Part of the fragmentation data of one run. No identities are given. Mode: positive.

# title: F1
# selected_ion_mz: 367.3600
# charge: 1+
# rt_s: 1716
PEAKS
95.1059 (290)
97.1299 (409)
111.1233 (577)
124.9982 (539)
163.2108 (317)
167.1797 (224)
199.1960 (171)
221.2562 (283)
227.1552 (187)
233.2641 (584)
239.2007 (361)
255.2953 (281)
311.3842 (999)
$$$$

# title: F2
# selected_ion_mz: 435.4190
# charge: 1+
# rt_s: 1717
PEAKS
135.1729 (163)
137.1829 (565)
149.1558 (396)
151.9482 (260)
163.1714 (233)
177.2028 (329)
223.2802 (162)
279.2965 (250)
295.3303 (170)
313.3785 (454)
321.2940 (252)
323.3221 (436)
325.3727 (231)
379.4016 (999)
380.2807 (164)
$$$$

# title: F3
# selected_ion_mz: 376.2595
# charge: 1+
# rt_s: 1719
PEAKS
110.1263 (164)
193.2414 (44)
207.1976 (55)
208.2477 (43)
236.3000 (54)
250.2987 (121)
293.2607 (260)
305.3557 (51)
306.2297 (56)
320.3495 (73)
333.3544 (39)
334.3394 (87)
341.3656 (45)
346.4241 (39)
348.2888 (114)
357.4359 (236)
358.4213 (999)
359.4145 (192)
$$$$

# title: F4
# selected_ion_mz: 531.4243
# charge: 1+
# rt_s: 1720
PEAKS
140.1069 (254)
265.1768 (123)
377.2595 (19)
377.3020 (97)
404.2765 (104)
419.2999 (999)
531.4253 (507)
$$$$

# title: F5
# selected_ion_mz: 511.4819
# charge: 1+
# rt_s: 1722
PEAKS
255.3105 (56)
269.2654 (110)
283.1900 (38)
379.3743 (34)
385.3910 (187)
389.4084 (40)
427.4742 (221)
450.4901 (36)
451.4770 (117)
453.4571 (153)
455.5317 (176)
466.5069 (121)
467.6966 (93)
469.6961 (46)
481.6563 (58)
493.5532 (999)
494.5895 (201)
503.1802 (81)
$$$$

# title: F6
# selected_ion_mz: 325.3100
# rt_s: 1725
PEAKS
95.0856 (138)
97.1011 (116)
109.1011 (249)
111.1168 (135)
121.1011 (69)
123.1168 (175)
125.0960 (80)
125.1325 (66)
135.1167 (50)
137.1322 (80)
139.1118 (53)
149.1323 (142)
151.1479 (76)
163.1479 (82)
191.1789 (65)
289.2885 (89)
307.2994 (149)
325.3073 (999)
$$$$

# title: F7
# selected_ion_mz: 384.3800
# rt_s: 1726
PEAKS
175.1711 (999)
178.2180 (276)
191.1470 (370)
325.3354 (390)
336.8871 (598)
354.6595 (794)
357.4028 (435)
368.3749 (282)
$$$$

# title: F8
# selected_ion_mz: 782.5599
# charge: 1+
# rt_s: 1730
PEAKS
311.3610 (172)
599.7357 (21)
695.6891 (29)
722.7747 (15)
723.7050 (118)
747.6837 (11)
764.2540 (11)
765.0840 (92)
765.7673 (999)
$$$$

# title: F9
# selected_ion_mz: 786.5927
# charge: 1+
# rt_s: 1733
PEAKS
124.9997 (11)
133.0859 (106)
177.1121 (18)
184.0732 (579)
311.2943 (999)
$$$$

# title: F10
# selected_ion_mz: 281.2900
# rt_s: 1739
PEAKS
109.1506 (895)
111.1058 (565)
111.9908 (95)
123.1606 (886)
126.1492 (125)
137.1409 (534)
141.1510 (175)
151.2002 (447)
169.2174 (285)
183.1616 (230)
207.2386 (999)
221.2798 (271)
235.2654 (283)
253.2586 (137)
264.3165 (894)
$$$$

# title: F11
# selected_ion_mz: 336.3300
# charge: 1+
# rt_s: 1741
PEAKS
83.1187 (578)
97.1002 (963)
111.0730 (999)
138.1472 (664)
139.0894 (240)
161.1058 (344)
163.1972 (226)
164.1867 (475)
166.1950 (967)
175.1737 (228)
180.2227 (480)
277.3245 (216)
$$$$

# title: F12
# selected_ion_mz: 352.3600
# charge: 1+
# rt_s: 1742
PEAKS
111.1165 (405)
128.1701 (159)
142.1649 (197)
165.1497 (90)
184.2356 (999)
208.2457 (147)
212.9127 (211)
267.3125 (120)
269.2869 (102)
295.3669 (190)
307.6839 (120)
$$$$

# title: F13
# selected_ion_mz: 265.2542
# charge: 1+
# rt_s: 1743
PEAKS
153.1942 (78)
165.1896 (47)
173.1826 (19)
177.1923 (41)
183.2217 (31)
189.1860 (18)
194.1792 (14)
195.1898 (17)
205.1930 (72)
208.2335 (56)
209.2491 (34)
219.2627 (56)
221.2458 (33)
222.2755 (38)
223.2854 (59)
229.2586 (43)
247.2885 (999)
248.3003 (56)
$$$$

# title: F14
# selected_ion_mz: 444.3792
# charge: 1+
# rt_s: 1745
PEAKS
109.1012 (383)
127.1111 (41)
296.3309 (272)
300.3256 (999)
311.2948 (44)
332.1497 (41)
356.3504 (35)
370.3679 (61)
384.3845 (49)
386.3627 (125)
387.2022 (37)
387.2407 (57)
388.2090 (325)
408.4165 (42)
426.3380 (38)
426.4302 (709)
$$$$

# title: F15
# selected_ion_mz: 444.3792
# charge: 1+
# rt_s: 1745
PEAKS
223.2488 (122)
224.2230 (140)
248.2936 (26)
286.3481 (41)
301.2505 (60)
318.3437 (103)
359.8646 (44)
371.4536 (56)
384.3404 (167)
385.4385 (62)
387.3541 (315)
388.3455 (999)
388.9603 (78)
412.4935 (39)
416.8067 (33)
425.5225 (75)
427.4096 (251)
428.0385 (50)
$$$$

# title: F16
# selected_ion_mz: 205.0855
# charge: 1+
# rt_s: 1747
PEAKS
107.1090 (61)
111.0832 (18)
121.1476 (156)
136.1635 (22)
141.9173 (10)
143.0924 (16)
144.1743 (36)
146.1930 (63)
149.1715 (999)
163.1978 (385)
164.0818 (42)
169.0961 (25)
178.0051 (12)
188.1945 (250)
188.9318 (13)
198.1087 (25)
$$$$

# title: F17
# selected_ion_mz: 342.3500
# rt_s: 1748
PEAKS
166.1660 (343)
227.2632 (400)
264.3026 (378)
267.2986 (897)
280.7082 (528)
301.3111 (573)
323.8795 (999)
$$$$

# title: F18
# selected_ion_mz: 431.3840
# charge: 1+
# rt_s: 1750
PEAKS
163.1451 (89)
173.1296 (160)
175.1475 (58)
181.2019 (90)
191.2426 (60)
193.0817 (73)
198.2153 (110)
209.1974 (124)
211.2370 (43)
226.2828 (53)
227.2460 (136)
228.2816 (455)
244.1901 (999)
319.0186 (55)
320.9951 (53)
375.3193 (94)
403.4777 (41)
413.4730 (209)
$$$$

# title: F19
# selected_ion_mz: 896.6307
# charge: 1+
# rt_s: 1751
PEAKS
199.2222 (636)
227.2265 (999)
227.9492 (66)
243.2076 (22)
331.2336 (34)
359.4269 (28)
459.4388 (40)
487.5642 (49)
503.3678 (36)
531.5262 (40)
711.8619 (18)
784.8677 (19)
794.7646 (15)
837.7704 (42)
862.9384 (16)
878.2886 (25)
879.0881 (88)
879.8440 (330)
$$$$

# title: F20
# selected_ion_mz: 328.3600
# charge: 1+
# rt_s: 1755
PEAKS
123.0703 (129)
135.1611 (76)
150.1493 (94)
161.1853 (186)
178.2139 (332)
184.9967 (102)
187.1954 (105)
211.0612 (116)
213.2198 (281)
218.0797 (82)
255.9770 (111)
273.8031 (133)
292.7587 (274)
299.3648 (89)
312.0369 (999)
312.6969 (141)
317.3825 (78)
$$$$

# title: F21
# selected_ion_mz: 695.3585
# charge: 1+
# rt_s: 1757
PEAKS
311.3312 (279)
563.7004 (228)
597.6819 (464)
607.7067 (296)
619.8011 (236)
621.8116 (281)
631.8096 (182)
634.8858 (210)
635.7775 (702)
636.8207 (158)
637.6632 (346)
638.7001 (232)
639.6519 (715)
649.7833 (163)
659.7961 (222)
676.9767 (782)
677.7426 (999)
678.6734 (361)
$$$$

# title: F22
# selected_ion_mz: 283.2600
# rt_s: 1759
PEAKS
109.0317 (129)
113.0990 (117)
129.1396 (160)
137.1445 (143)
139.1634 (96)
163.1803 (290)
177.1113 (336)
177.9801 (101)
185.2376 (999)
198.1266 (94)
224.2390 (103)
253.2641 (84)
$$$$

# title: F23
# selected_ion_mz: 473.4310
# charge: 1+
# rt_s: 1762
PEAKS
165.1634 (47)
225.2599 (46)
233.2965 (36)
237.2138 (36)
281.0295 (24)
315.3845 (41)
347.4259 (66)
371.4041 (28)
401.8389 (27)
403.2220 (24)
411.4699 (33)
417.3862 (999)
418.3933 (124)
430.0327 (30)
437.7003 (69)
441.5089 (36)
445.5235 (58)
454.7910 (75)
$$$$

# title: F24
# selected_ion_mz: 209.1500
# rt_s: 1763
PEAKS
93.1250 (20)
99.0516 (18)
107.1337 (33)
125.0079 (25)
126.0214 (12)
127.1147 (23)
135.1557 (20)
139.1456 (13)
149.1078 (154)
151.1387 (39)
152.1227 (28)
163.2017 (114)
166.2108 (38)
167.2150 (80)
173.1853 (576)
173.9557 (26)
191.2047 (999)
192.1824 (104)
$$$$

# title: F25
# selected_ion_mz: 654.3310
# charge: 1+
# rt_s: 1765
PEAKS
425.5007 (82)
542.6699 (344)
573.5884 (173)
578.6242 (89)
579.6838 (96)
582.5362 (97)
591.7344 (140)
594.6407 (258)
596.6529 (406)
597.5662 (97)
598.5527 (293)
608.6542 (193)
609.6989 (999)
619.4908 (189)
624.8989 (80)
635.7290 (261)
636.6992 (665)
637.6092 (475)
$$$$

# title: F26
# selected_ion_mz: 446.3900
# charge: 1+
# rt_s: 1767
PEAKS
226.2464 (113)
233.2240 (81)
245.2899 (103)
306.3730 (50)
317.3402 (120)
319.3293 (66)
320.3568 (66)
324.3812 (58)
371.4278 (57)
372.3983 (111)
373.3296 (410)
387.4751 (59)
390.4214 (173)
401.4575 (126)
418.4799 (98)
428.4709 (999)
429.5223 (498)
430.2288 (625)
$$$$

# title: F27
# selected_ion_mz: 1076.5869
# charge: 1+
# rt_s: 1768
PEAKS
285.2695 (49)
325.2832 (49)
327.2812 (37)
341.4037 (74)
569.4335 (46)
609.5177 (40)
611.6094 (33)
625.5322 (90)
741.6107 (107)
755.6180 (43)
759.6005 (179)
775.6370 (71)
909.7434 (261)
947.8623 (78)
992.0024 (33)
1003.7950 (112)
1041.8070 (237)
1059.7473 (999)
$$$$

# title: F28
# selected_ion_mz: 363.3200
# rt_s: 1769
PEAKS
139.0001 (32)
149.0232 (19)
251.1252 (128)
251.1976 (63)
363.3231 (999)
$$$$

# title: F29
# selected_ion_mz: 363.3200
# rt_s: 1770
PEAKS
97.0805 (73)
109.1395 (169)
139.1264 (232)
141.1573 (54)
149.1170 (665)
193.2196 (82)
196.7978 (59)
219.2598 (86)
248.2013 (52)
249.2485 (111)
252.1700 (999)
271.0640 (74)
307.3653 (261)
321.6692 (89)
335.7903 (108)
346.1404 (149)
347.2060 (95)
355.0099 (56)
$$$$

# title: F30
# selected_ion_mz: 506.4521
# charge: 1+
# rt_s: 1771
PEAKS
239.1979 (8)
281.1956 (24)
282.2031 (59)
351.3229 (30)
352.3261 (8)
393.3209 (34)
394.3267 (105)
506.4525 (999)
$$$$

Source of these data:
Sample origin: Homo sapiens
Instrument: LTQ Orbitrap Velos
Method: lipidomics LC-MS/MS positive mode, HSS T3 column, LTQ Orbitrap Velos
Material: primary human airway epithelial cells
Time: 36 h
Treatment: icMERS-CoV infection
Project: Primary human airway epithelial cells lipidome response to an icMERS coronavirus MHAE003
MassIVE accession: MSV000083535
